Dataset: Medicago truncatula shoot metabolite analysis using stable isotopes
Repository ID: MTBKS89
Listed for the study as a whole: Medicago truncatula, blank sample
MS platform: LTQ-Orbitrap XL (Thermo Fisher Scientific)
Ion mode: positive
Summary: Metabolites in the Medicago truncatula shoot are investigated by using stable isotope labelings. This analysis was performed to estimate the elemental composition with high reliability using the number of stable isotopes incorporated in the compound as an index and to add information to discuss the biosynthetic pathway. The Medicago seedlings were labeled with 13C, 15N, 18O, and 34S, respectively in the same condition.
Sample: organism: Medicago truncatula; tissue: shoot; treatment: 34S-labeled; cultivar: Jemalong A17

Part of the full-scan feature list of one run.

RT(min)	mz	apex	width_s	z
5.11	151.035	2.8e5	14	1
5.11	167.013	2.7e5	14	1
5.11	133.061	1.1e5	14	-
5.11	282.279	1.0e5	12	1
5.14	113.132	2.0e5	14	1
5.14	154.159	1.1e5	14	1
5.17	102.055	5.8e5	8	-
5.17	391.284	3.9e5	15	1
5.17	324.246	3.7e5	8	1
5.17	125.986	3.5e5	15	1
5.17	195.088	3.2e5	12	1
5.17	103.050	2.4e5	11	-
5.17	116.071	1.9e5	11	-
5.17	110.009	1.7e5	14	1
5.17	115.087	1.7e5	11	-
5.17	119.107	1.4e5	14	-
5.17	158.003	1.4e5	15	-
5.17	297.227	1.2e5	9	1
5.17	102.034	1.1e5	12	-
5.17	132.004	1.0e5	14	-
5.17	309.165	9.4e4	11	1
5.19	163.133	3.7e5	12	1
5.19	171.149	1.4e5	16	1
5.19	186.956	1.2e5	14	-
5.22	153.111	5.4e5	5	1
5.22	179.070	1.9e5	12	1
5.22	131.125	1.2e5	12	-
5.22	283.233	1.2e5	8	-
5.22	299.216	1.1e5	8	-
5.22	131.134	9.5e4	11	-
5.24	261.251	6.0e5	14	1
5.27	106.950	5.4e5	5	-
5.27	132.126	3.7e5	16	1
5.27	185.115	2.0e5	12	-
5.27	305.060	1.5e5	9	-
5.27	207.051	1.3e5	8	-
5.27	169.095	1.1e5	8	-
5.27	373.047	1.0e5	8	-
5.30	124.037	2.4e5	18	-
5.30	158.964	2.2e5	12	-
